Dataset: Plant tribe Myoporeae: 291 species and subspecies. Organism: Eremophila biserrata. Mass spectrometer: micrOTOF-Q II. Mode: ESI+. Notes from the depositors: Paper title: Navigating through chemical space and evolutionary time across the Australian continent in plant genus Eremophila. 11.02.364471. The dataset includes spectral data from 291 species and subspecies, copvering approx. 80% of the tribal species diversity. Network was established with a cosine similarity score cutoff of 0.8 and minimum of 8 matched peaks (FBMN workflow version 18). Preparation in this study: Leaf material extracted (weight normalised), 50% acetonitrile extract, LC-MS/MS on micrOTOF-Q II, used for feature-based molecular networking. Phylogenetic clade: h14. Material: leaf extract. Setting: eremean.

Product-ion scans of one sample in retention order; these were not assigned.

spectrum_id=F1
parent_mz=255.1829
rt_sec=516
 ProductMz      Abund
=====================
   69.0694         10
   71.0481         14
   81.0699         13
   83.0835          8
   85.0644         68
   91.0535          9
   93.0700         17
   95.0863         22
  105.0694         33
  107.0857         21
  109.1014         12
  111.0817          6
  119.0851         26
  121.1013         21
  125.0953         13
  131.0865         12
  133.1009         18
  135.1172         23
  145.1024         14
  147.1155          8
  149.1317         18
  159.1167        100
  160.1217         13
  161.1319         58
  162.1357         10
  175.1483         11
  177.1642         13
  201.1643         23
END

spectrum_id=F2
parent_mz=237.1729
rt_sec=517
 ProductMz      Abund
=====================
   67.0537         21
   69.0679         30
   71.0502         28
   81.0699         45
   83.0856         16
   85.0647         87
   91.0549         18
   93.0701         41
   95.0860         63
  105.0693         63
  107.0848         44
  109.1003         47
  111.0818         17
  119.0855         62
  121.1004         52
  125.0945         17
  131.0836         19
  133.1001         37
  135.1172         62
  145.1019         21
  149.1337         21
  151.1105         15
  159.1178        100
  161.1320         77
  177.1631         16
  179.1434         22
  191.1824         15
  201.1657         17
END

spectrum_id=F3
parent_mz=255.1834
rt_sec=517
 ProductMz      Abund
=====================
   67.0527          8
   71.0498         14
   81.0701         13
   83.0839         10
   85.0647         76
   91.0537         10
   93.0707         18
   95.0853         31
  105.0694         31
  107.0853         20
  109.1007         14
  111.0811          9
  119.0853         34
  121.1010         22
  125.0955         14
  131.0862         10
  133.1022         17
  135.1171         23
  145.1022         15
  149.1344         14
  159.1181        100
  160.1211         15
  161.1325         62
  162.1374          8
  175.1472         21
  177.1631         19
  201.1644         28
  219.1771         12
END

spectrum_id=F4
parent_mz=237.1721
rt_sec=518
 ProductMz      Abund
=====================
   67.0550         13
   69.0684         22
   71.0489         25
   79.0543         17
   81.0690         40
   83.0849         17
   85.0651         64
   91.0531         19
   93.0712         37
   95.0855         68
  105.0700         55
  107.0851         59
  109.1011         42
  111.0804         13
  119.0858         69
  121.1001         48
  131.0860         19
  133.1000         30
  135.1159         66
  145.1034         20
  149.1345         17
  159.1171        100
  161.1308         94
  162.1332         12
  175.1488         17
  179.1415         22
  191.1783         13
  201.1620         25
END

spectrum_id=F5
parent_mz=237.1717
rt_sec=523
 ProductMz      Abund
=====================
   69.0697         11
   79.0532         13
   81.0694         19
   85.0652         14
   91.0538         14
   93.0702         45
   95.0860         30
  105.0700         30
  107.0857         52
  109.1007         17
  111.0793         10
  117.0688         13
  119.0849         31
  121.1014         31
  131.0855         15
  133.0997         24
  135.1157         35
  145.1009         35
  147.1157         31
  149.1317         18
  159.1169        100
  160.1198         14
  161.1316         26
  163.1112         38
  175.1461         11
  177.1266         46
  201.1634         45
  219.1741         45
END

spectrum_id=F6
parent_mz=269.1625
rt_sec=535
 ProductMz      Abund
=====================
   67.0561          8
   71.0480         13
   81.0687         11
   93.0670         11
   95.0856         24
   97.0626         15
   99.0451        100
  105.0699         24
  107.0831         12
  109.0649         15
  109.0993         10
  119.0856         13
  121.0992         10
  123.0788         50
  133.1025         19
  134.1060          8
  135.1165          9
  147.1183         52
  148.1216          9
  149.0991          8
  151.1158          8
  163.1126          8
  165.1244         15
  173.1335         26
  175.1161         17
  187.1460         27
  205.1550          9
  233.1467         10
END

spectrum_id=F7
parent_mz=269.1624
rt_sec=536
 ProductMz      Abund
=====================
   67.0540         14
   69.0684         14
   71.0497         15
   81.0678         11
   85.0630         15
   95.0466         13
   95.0852         40
   97.0669         12
   99.0440        100
  105.0715         20
  107.0826         15
  119.0870         22
  121.0990         14
  123.0803         76
  131.0828         13
  133.1028         21
  145.1010         14
  147.1165         67
  148.1171         20
  149.1256         12
  157.0996         11
  159.1133         12
  165.1299         12
  173.1321         48
  175.1119         17
  187.1486         34
  191.1430         17
  233.1495         15
END

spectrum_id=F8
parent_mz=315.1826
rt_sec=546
 ProductMz      Abund
=====================
   69.0694         23
   81.0702         12
   95.0860         14
  109.0995         33
  128.0646         11
  129.0707         10
  131.0858         41
  141.0702         18
  143.0858        100
  144.0872         15
  145.1004         11
  155.0852         26
  157.1028         22
  159.0805         37
  169.0688         10
  169.1003         18
  175.0746         33
  185.0574         14
  187.0759         30
  189.0883         25
  199.0728         41
  201.0913         18
  203.0721         15
  213.0911         40
  227.1071         13
  241.1238         15
  241.1505         15
  295.1759          9
END

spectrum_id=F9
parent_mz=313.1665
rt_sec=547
 ProductMz      Abund
=====================
   69.0717         24
   83.0513         23
   95.0860         15
  109.1012         21
  123.1173         15
  128.0620         15
  131.0853         32
  143.0859        100
  145.1003         16
  155.0842         24
  157.1053         14
  159.0806         41
  169.0642         22
  169.1006         17
  171.0797         14
  175.0747         42
  185.0604         15
  187.0755         38
  189.0902         17
  199.0754         41
  201.0893         18
  203.0692         18
  205.0862         20
  211.1126         21
  213.0901         37
  239.1088         15
  267.1700         14
  295.1689         23
END

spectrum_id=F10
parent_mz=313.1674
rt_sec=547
 ProductMz      Abund
=====================
   69.0693         27
   83.0486         18
   95.0870         12
  109.1014         27
  123.1165         15
  128.0654         12
  131.0847         38
  143.0849        100
  145.1033         24
  155.0849         21
  157.1001         26
  159.0794         45
  169.0980         20
  171.0813         18
  175.0764         38
  185.0661         15
  187.0762         34
  189.0907         17
  197.1361         13
  199.0760         44
  201.1014         14
  203.0713         16
  211.1168         15
  213.0935         42
  239.1095         28
  241.1227         23
  267.1739         19
  295.1675         27
END

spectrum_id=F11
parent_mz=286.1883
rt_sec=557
 ProductMz      Abund
=====================
   79.0542          6
   81.0682         17
   83.0506         17
   85.0679          6
   95.0827          8
   96.0872          8
   99.0808         11
  101.0598        100
  107.0881         20
  108.1059          6
  119.0866          8
  123.1155         50
  124.1211         11
  127.0756         11
  129.0526         15
  133.1021          6
  134.0963          6
  177.1394          5
  182.9460          8
  191.1430         23
  193.1212          5
  195.0959          9
  195.1655          5
  209.1644          6
  233.1573          6
  233.2037          6
  251.1636         10
  269.1718          6
END

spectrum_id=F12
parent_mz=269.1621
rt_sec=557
 ProductMz      Abund
=====================
   59.0481          5
   69.0788          4
   71.0521          5
   79.0535          5
   81.0687         18
   83.0489         19
   83.0893          5
   84.0551          4
   95.0804          7
   99.0415          7
  101.0599        100
  102.0628          7
  105.0669          6
  107.0859         17
  120.9559          5
  121.0997          5
  123.1177         30
  125.0951          7
  129.0543          7
  133.1007         11
  145.1086          4
  147.1194          7
  149.0965          9
  153.0926          7
  173.1353          9
  175.1096          6
  177.1220          5
  191.1436         11
END

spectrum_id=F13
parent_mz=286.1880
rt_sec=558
 ProductMz      Abund
=====================
   81.0699         12
   83.0484         16
   95.0835         10
  101.0603        100
  102.0635          5
  107.0862         18
  123.1175         53
  124.1223          5
  127.0759          8
  129.0548         16
  133.0984          7
  173.1323          5
  175.1111          5
  191.1414         15
  193.1180          4
  251.1778          6
END

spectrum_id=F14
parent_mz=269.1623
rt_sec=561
 ProductMz      Abund
=====================
   71.0502          5
   81.0697         24
   83.0501         34
   83.0848          5
   91.0547          5
   95.0875          9
  101.0601        100
  102.0667          6
  107.0862         23
  119.0858          5
  123.1170         47
  124.1221          5
  127.0794          6
  129.0554         10
  131.0874          4
  133.1005         14
  149.1316          5
  173.1329          5
  191.1427         14
  193.1261          5
END

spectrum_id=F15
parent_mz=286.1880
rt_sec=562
 ProductMz      Abund
=====================
   81.0686         16
   83.0488         21
   83.0842          5
   95.0853         12
   99.0820          5
  101.0596        100
  102.0636          8
  107.0862         22
  121.1005          4
  123.1162         69
  124.1213          7
  127.0737          4
  129.0550         24
  131.0853          6
  133.1015          8
  145.1035          6
  147.1171          5
  153.0917          5
  173.1292          7
  191.1409         21
  201.1656          8
  233.1514          7
END

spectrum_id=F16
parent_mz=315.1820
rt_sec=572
 ProductMz      Abund
=====================
   71.0862         10
   83.0844          7
   95.0860          8
  131.0877         46
  141.0694         14
  142.0794          7
  143.0480          8
  143.0857         25
  144.0562          7
  145.1044          8
  155.0873         15
  157.0639          9
  157.1000         27
  159.0800        100
  160.0808         15
  169.1014         13
  175.0743         30
  185.0578         29
  187.0753         24
  197.1375          8
  199.0770         17
  201.0911         17
  203.0684         39
  204.0726          7
  213.0910         14
  223.1105         17
  241.1222         26
  297.1847          9
END

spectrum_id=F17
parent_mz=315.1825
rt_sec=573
 ProductMz      Abund
=====================
   69.0690         11
   71.0855         10
   83.0875          6
   97.1005          7
  109.1004          6
  117.0710          6
  128.0582          6
  129.0692         12
  131.0848         40
  132.0870          7
  141.0701         12
  143.0864         27
  144.0575          7
  155.0887         15
  157.1013         19
  159.0811        100
  160.0832         15
  169.1004         13
  175.0763         32
  185.0597         23
  187.0766         14
  197.1350          9
  199.0750         19
  201.0922         18
  203.0708         41
  213.0907          9
  223.1124         18
  241.1240         20
END

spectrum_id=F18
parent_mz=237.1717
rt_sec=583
 ProductMz      Abund
=====================
   67.0522          9
   69.0699         19
   91.0559         16
   93.0706         19
   95.0849         14
  105.0704         18
  107.0841         67
  109.1038         11
  117.0765          9
  119.0861         22
  121.0994         32
  122.0690          9
  133.1000         15
  135.0811         11
  135.1171         22
  137.0937         16
  145.1005         19
  147.1199         11
  149.0949         16
  159.1139         37
  161.0985         10
  163.1120         54
  175.1493         15
  177.1258         16
  179.1458          9
  201.1595         23
  219.1755        100
  220.1775         19
END

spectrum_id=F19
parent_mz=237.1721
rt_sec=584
 ProductMz      Abund
=====================
   67.0532         13
   69.0680         11
   81.0691         18
   83.0860          9
   91.0520         11
   93.0721         18
   95.0847         22
   97.1007         11
  105.0704         22
  107.0869         48
  109.1021         10
  111.0782          9
  119.0863         31
  121.1015         34
  133.1034         17
  134.1035         10
  135.1165         18
  143.0885         11
  145.0999         22
  147.1145         11
  149.0957         13
  159.1182         27
  161.0942         12
  163.1098         36
  177.1281         24
  201.1678          9
  219.1744        100
  220.1825         13
END

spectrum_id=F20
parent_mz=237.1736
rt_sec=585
 ProductMz      Abund
=====================
   69.0675         17
   81.0705         14
   83.0870         10
   91.0536         10
   93.0704         27
   95.0893         12
   97.0643         10
  105.0704         30
  107.0859         43
  109.1024         12
  119.0851         26
  121.1043         25
  123.0836         13
  133.0988         14
  135.0787         14
  135.1171         23
  145.0998         11
  147.1145         16
  159.1184         17
  160.1204         13
  161.1273         11
  163.1130         33
  173.1314         12
  175.1438         19
  177.1317         12
  201.1566         13
  219.1732        100
  220.1768         22
END

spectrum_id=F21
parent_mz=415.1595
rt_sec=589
 ProductMz      Abund
=====================
  151.0774         14
  165.0576         19
  167.0761          6
  174.0665          6
  181.0858        100
  182.0970          9
  189.0877         23
  190.0921         10
  191.1076          7
  217.0899         22
  219.0997         12
  247.1289          6
  354.1492          6
  385.1625         10
END

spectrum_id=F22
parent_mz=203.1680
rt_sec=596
 ProductMz      Abund
=====================
   67.0538         25
   69.0677          8
   77.0376          6
   79.0531         13
   81.0697         40
   91.0542         46
   93.0713         28
   95.0849         41
  105.0698        100
  106.0721         16
  107.0835         26
  109.1007         21
  115.0534          8
  117.0713         13
  119.0867         49
  120.0881          5
  121.1020          9
  131.0827         15
  133.1043         45
  135.0727          6
  141.0709          6
  145.0990         22
  147.1189         54
  148.1242          8
  159.1161          6
  160.1272          9
  173.1368         11
  175.1487          8
END

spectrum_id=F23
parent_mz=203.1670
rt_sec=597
 ProductMz      Abund
=====================
   67.0561         28
   69.0685         12
   77.0379          8
   79.0561         19
   81.0706         37
   83.0843          8
   91.0562         27
   93.0696         30
   95.0876         47
  105.0705        100
  106.0725         12
  107.0861         19
  109.1005         28
  110.1025          8
  117.0707         12
  119.0847         72
  120.0862          7
  121.1027         17
  123.1138         10
  131.0853         19
  133.1046         27
  134.1066          7
  135.1175          9
  145.1000         14
  146.1079          7
  147.1182         61
  161.1364         10
  175.1368          6
END

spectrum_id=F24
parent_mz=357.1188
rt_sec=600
 ProductMz      Abund
=====================
   67.0532         11
   81.0674          6
   95.0492        100
   96.0553          7
  193.1983          5
  203.0772          5
  227.0730          6
  229.0905          6
  231.0641         28
  237.1246          7
  241.0955          5
  244.0801          6
  245.0819          7
  252.1048          5
  255.0563          5
  257.0798          6
  265.1325          7
  278.0888          6
  279.1052          8
  280.1030          5
  283.1233          5
  293.1090          5
  294.1151          5
  311.1279          9
  312.1387          6
  339.1214         26
  339.1749          7
  340.1218          6
END

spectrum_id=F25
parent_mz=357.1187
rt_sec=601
 ProductMz      Abund
=====================
   67.0538         27
   83.0118          8
   95.0488        100
   96.0512          6
  203.0665          4
  229.0853          4
  230.0866          4
  231.0637         45
  231.1172         10
  232.0689          6
  237.1150          4
  243.0652          9
  244.0770         19
  245.0774         12
  251.1045          5
  255.1059          5
  257.0873          4
  258.0900          7
  265.1219         10
  279.1069         10
  280.1056          5
  283.1301          7
  293.1217          6
  311.1274         22
  312.1262          7
  321.1043          4
  339.1217         21
  340.1464          6
END

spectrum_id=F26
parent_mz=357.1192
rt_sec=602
 ProductMz      Abund
=====================
   67.0539         22
   81.0680          6
   95.0492        100
   96.0499          5
  199.0736          6
  203.0744          5
  227.1092          6
  229.0903          5
  231.0648         33
  232.0669          7
  243.0661         13
  244.0740         17
  245.0783         14
  251.1041          7
  255.0614          7
  255.0997          6
  257.0818          9
  258.0912          6
  265.1230          9
  279.1003          7
  293.1193         16
  311.1252         13
  321.1109          6
  339.1215         23
  340.1351          6
END

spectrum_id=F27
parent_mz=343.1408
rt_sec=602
 ProductMz      Abund
=====================
   67.0526          9
   83.0143          4
   95.0865         43
  133.1729          5
  185.0555          6
  188.0814          5
  203.0688          5
  211.0871          4
  215.0748          5
  227.0990         10
  228.0711          5
  228.1490          5
  228.2198          6
  231.0668         62
  232.0691          5
  241.0828          6
  243.0636         27
  244.0739        100
  245.0792         19
  246.0994          7
  247.1231          4
  255.0679          4
  257.0824          6
  261.1357          5
  279.1314          4
  307.1393          5
  325.1444         30
  326.1444         12
END

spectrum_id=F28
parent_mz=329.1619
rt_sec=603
 ProductMz      Abund
=====================
   69.0709          7
  131.0840          7
  141.0671          7
  143.0821         20
  145.0979          8
  155.0863         19
  159.0794          7
  169.0987         17
  171.0802         10
  183.1224         10
  185.0588          7
  187.0838          7
  199.0761         31
  209.1195          7
  213.0901         10
  213.1242          9
  227.1021          9
  239.1118          7
  255.1344         16
  270.0486         24
  287.0525         16
  295.1684          8
  296.1807          7
  301.0392          6
  315.0499         75
  316.0576        100
  316.1378          9
  317.0575         13
END

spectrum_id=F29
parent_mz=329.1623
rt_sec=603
 ProductMz      Abund
=====================
  143.0906         15
  155.0840         33
  157.1007         12
  159.0796         12
  169.1001         25
  171.0762         11
  175.0719         23
  183.1145         12
  187.0772         12
  197.0963          9
  199.0770         41
  209.0964         17
  209.1248         13
  211.1086         11
  213.0895         23
  223.1109         10
  225.1222         20
  227.1128         15
  237.1192         17
  253.1512          9
  255.1366         23
  270.0523         34
  273.0723          9
  287.0480         16
  298.0508         14
  315.0490         80
  316.0563        100
  317.0564         13
END

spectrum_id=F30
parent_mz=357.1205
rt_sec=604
 ProductMz      Abund
=====================
   67.0528         23
   81.0707          4
   83.0143          5
   95.0490        100
   96.0518          7
  203.0676          8
  213.0966          5
  229.0764          4
  231.0670         43
  232.0791          4
  241.0848          5
  243.0695          8
  244.0760         17
  245.0852         14
  255.0768          8
  257.0806         10
  265.1165         11
  278.0991          4
  279.1009         12
  283.1304          6
  293.1158         11
  306.1438          5
  309.1279          4
  311.1254         10
  312.1383          5
  321.1132         12
  339.1259         20
  340.1187          6
END

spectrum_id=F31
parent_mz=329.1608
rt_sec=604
 ProductMz      Abund
=====================
   81.0756         15
  143.0848         13
  145.1013         14
  155.0857         21
  169.1005         15
  175.0760         12
  183.1176         14
  189.0871         16
  199.0752         48
  209.0923         19
  211.1111         17
  213.0950         25
  223.1143         17
  225.1224         28
  227.1066         23
  237.1255         23
  239.1417         12
  251.1362         13
  253.1220         25
  255.1331         35
  267.1758         12
  270.0533         26
  287.0587         12
  295.1660         11
  298.0465         16
  311.1516         11
  315.0501         71
  316.0581        100
END

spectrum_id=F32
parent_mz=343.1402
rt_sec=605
 ProductMz      Abund
=====================
   69.0357          7
   81.0691          6
   83.0108          4
   93.0662          6
   95.0857         31
  227.0650          5
  231.0648         49
  232.0650          9
  241.0844          8
  243.0640         45
  244.0711        100
  245.0756         24
  255.0706          8
  264.1171          7
  289.1084          6
  307.1529          7
  325.1451         28
  325.2825          6
  326.1649          5
END

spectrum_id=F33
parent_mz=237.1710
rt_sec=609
 ProductMz      Abund
=====================
   81.0685         14
   91.0575         10
   93.0717          8
   95.0853         14
   97.0642         17
  105.0692         19
  107.0856         10
  109.1038         21
  111.0803         66
  119.0841         18
  121.0616         11
  121.1017         28
  123.0790          8
  131.0866          8
  133.1010         21
  135.0787         19
  135.1146         11
  145.0976         14
  147.1156         21
  159.1155         26
  161.1370          8
  163.1128         20
  176.1138         11
  189.1295         30
  204.1510         86
  205.1599         20
  219.1751        100
  220.1803         26
END

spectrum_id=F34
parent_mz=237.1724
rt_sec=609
 ProductMz      Abund
=====================
   69.0725          9
   79.0536         10
   81.0739          8
   93.0700          9
   95.0848         12
   97.0646         29
  105.0707         17
  107.0859         15
  109.1000         30
  111.0815         74
  117.0702          8
  119.0824         14
  121.1021         16
  123.0803          7
  135.0782         17
  137.1304          9
  145.1007         15
  147.1154         31
  159.1173         18
  161.0955          7
  161.1301         11
  163.1139         15
  176.1180          8
  189.1288         42
  204.1513         78
  205.1565         16
  219.1763        100
  220.1747         22
END

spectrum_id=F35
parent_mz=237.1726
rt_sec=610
 ProductMz      Abund
=====================
   67.0529          6
   79.0544          6
   81.0696          7
   91.0540          6
   93.0692          7
   95.0860         11
   97.0665         23
  105.0685         15
  107.0857         12
  109.1011         13
  111.0813         55
  112.0815          7
  119.0847          7
  121.0987         11
  123.0814          7
  135.0844         15
  135.1139         12
  145.0986         10
  147.1182         20
  159.1158         13
  161.0937          9
  163.1124         21
  176.1168          8
  189.1270         41
  204.1503         86
  205.1561         11
  219.1744        100
  220.1797         21
END

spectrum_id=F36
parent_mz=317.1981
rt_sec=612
 ProductMz      Abund
=====================
   69.0707         10
  109.1008          8
  117.0748         11
  128.0615         31
  129.0679         19
  131.0841         11
  141.0701          8
  142.0770          6
  143.0857        100
  144.0924         10
  145.0705          8
  145.0988         21
  149.0909          6
  157.1072          8
  159.0779          8
  161.0632          7
  161.0981          7
  169.0633          7
  171.1189          6
  173.1138          8
  175.0741          9
  187.0761         36
  201.0914          9
  205.0932          7
  241.1245          8
  242.1344          7
  297.1792          8
  298.2121          7
END

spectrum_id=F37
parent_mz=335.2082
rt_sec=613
 ProductMz      Abund
=====================
   69.0709         11
   91.0509          7
   93.0816          6
  118.0709          6
  129.0699         11
  131.0854         13
  143.0853        100
  144.0890         26
  145.1046         17
  157.0988         26
  161.0616          7
  170.0826          7
  171.1168          7
  173.0633         12
  175.0759         14
  177.0901          9
  187.0767         77
  188.0754         16
  189.0937          8
  201.0926         17
  205.0876         32
  215.1035         18
  229.1281          8
  239.1764          8
  243.1455          9
  297.1823         14
  298.2212          8
  315.1894          8
END

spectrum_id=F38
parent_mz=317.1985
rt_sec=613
 ProductMz      Abund
=====================
   69.0718          5
   91.0561          9
  117.0699         11
  128.0628         16
  129.0699         12
  131.0842         19
  141.0712          5
  143.0848        100
  144.0923         12
  145.1007         10
  146.1105          5
  157.1031         10
  159.0778          7
  169.0681          8
  173.0620          5
  173.0942         11
  175.0756          4
  177.0903          5
  187.0795         15
  189.0948          5
  201.0908          5
  205.0875          5
END

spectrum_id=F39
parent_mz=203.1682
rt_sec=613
 ProductMz      Abund
=====================
   67.0538         27
   79.0550         10
   81.0685         42
   82.0714         10
   91.0557         26
   93.0690         20
   95.0868        100
   96.0895         13
  105.0697         55
  106.0741          7
  107.0874          9
  109.1027         40
  110.1041         10
  115.0568          8
  117.0704          6
  119.0866         58
  120.0934         12
  121.1018         18
  123.1163         31
  128.0586          8
  131.0861         11
  133.1008         19
  145.1010         17
  147.1151         57
  160.1245         15
  161.1322          8
  173.1323         16
  188.1543          7
END

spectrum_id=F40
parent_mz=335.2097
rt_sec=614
 ProductMz      Abund
=====================
   69.0693          9
  128.0613          6
  129.0673          5
  131.0845         10
  143.0854        100
  144.0872          9
  145.1013         13
  157.1032         14
  159.0809          6
  161.0568          6
  169.0666          6
  171.0814          5
  171.1166          8
  173.0616          7
  173.0943          6
  175.0743         11
  187.0768         41
  188.0792          6
  189.0910         15
  201.0930         10
  205.0872         17
  206.0855          5
  215.1053         11
  229.1234          5
  243.1391          5
END

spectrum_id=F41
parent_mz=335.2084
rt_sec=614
 ProductMz      Abund
=====================
   69.0691          9
  128.0609          6
  129.0686          8
  131.0881          7
  143.0858        100
  144.0885         10
  145.1011          9
  157.1021         10
  169.0641          8
  171.1157          9
  173.0607          5
  173.0946          6
  175.0769         13
  187.0754         42
  188.0804          8
  189.0899         10
  201.0879         14
  205.0873         22
  215.1085         10
  229.1259          6
END

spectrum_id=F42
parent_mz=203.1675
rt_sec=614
 ProductMz      Abund
=====================
   67.0546         24
   69.0709          7
   77.0370          8
   79.0532          9
   81.0701         35
   91.0524         24
   93.0690         16
   95.0859        100
   96.0877          5
  105.0692         59
  107.0858         16
  109.1010         46
  117.0672          7
  119.0856         36
  121.1001         11
  123.1163         25
  131.0870          8
  133.1020         21
  135.1179          4
  143.0904          4
  145.1035         17
  147.1168         30
  159.1193          4
  160.1220          8
  161.1352          6
  173.1318         13
  174.1375          6
  188.1540          5
END

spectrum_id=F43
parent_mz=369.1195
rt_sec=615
 ProductMz      Abund
=====================
  135.0442        100
  136.0477          8
  151.0765         12
  165.0546         15
  189.0924          4
  339.1252          5
END

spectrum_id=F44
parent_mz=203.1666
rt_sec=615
 ProductMz      Abund
=====================
   67.0539         34
   69.0703          7
   79.0541         12
   81.0690         51
   83.0856          6
   91.0554         19
   93.0693         28
   95.0861        100
   96.0878          9
  105.0700         81
  107.0852         18
  109.1008         36
  117.0690          8
  119.0854         51
  120.0912          6
  121.1016         14
  123.1175         20
  128.0620          7
  131.0849         11
  133.1014         19
  145.1009         15
  147.1161         48
  148.1184         10
  160.1284          8
  161.1328         12
  173.1314         14
  174.1468          7
  188.1570         12
END

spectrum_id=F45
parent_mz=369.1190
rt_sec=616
 ProductMz      Abund
=====================
  135.0443        100
  136.0487          9
  151.0747         12
  165.0549         16
  189.0939          5
  219.1009          4
  339.1214         10
END

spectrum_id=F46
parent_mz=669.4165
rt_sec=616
 ProductMz      Abund
=====================
  187.0751         13
  205.0850          7
  299.2028         17
  317.2114        100
  318.2161         20
  319.2154          4
  335.2217         51
  336.2253         14
END

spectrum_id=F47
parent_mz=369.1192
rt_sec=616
 ProductMz      Abund
=====================
  135.0443        100
  136.0469          8
  151.0755         14
  165.0557         18
  189.0935          4
  219.1017          5
  339.1227          7
END

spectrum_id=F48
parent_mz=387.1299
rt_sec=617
 ProductMz      Abund
=====================
  129.0698          5
  135.0450         31
  149.0197          7
  149.0554          5
  151.0746         24
  157.0636         12
  165.0560        100
  166.0594          9
  167.0731          4
  173.0623          6
  179.0682          5
  187.0807          7
  188.0838          4
  189.0890          6
  201.0533          7
  203.1114          5
  205.0825          6
  217.0844         16
  235.1065          4
  292.1036          5
  298.0779          8
  308.0979          5
  320.1066          4
  333.1132          8
  334.8895          4
  339.1339         10
  339.2225          4
  351.1259         10
END

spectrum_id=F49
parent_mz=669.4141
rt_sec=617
 ProductMz      Abund
=====================
  187.0726         12
  205.0873          6
  299.2022         15
  300.2001          5
  317.2100        100
  318.2165         17
  335.2213         40
  336.2291          7
END

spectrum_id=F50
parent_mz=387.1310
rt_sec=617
 ProductMz      Abund
=====================
  135.0448         21
  149.0244          9
  151.0770         13
  157.0693          7
  165.0537        100
  166.0573          9
  167.0705          5
  179.0663          4
  181.0897          4
  201.0534         10
  202.0546          4
  203.1044          4
  205.0869          5
  217.0860         12
  281.1090          5
  298.0722          6
  339.1428          7
END

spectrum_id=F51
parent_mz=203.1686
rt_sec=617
 ProductMz      Abund
=====================
   67.0543         53
   69.0699         13
   77.0410          7
   79.0548         22
   81.0694         50
   91.0555         38
   93.0706         29
   95.0872         82
   96.0868          9
  105.0706        100
  106.0708         13
  107.0857         19
  109.1028         34
  117.0675         12
  119.0857         77
  120.0897          8
  121.1020         14
  123.1158         55
  131.0846         19
  133.1023         27
  134.1046          8
  145.1026         18
  146.1036         12
  147.1174         71
  160.1279          9
  161.1355         13
  173.1346         11
  188.1580          8
END
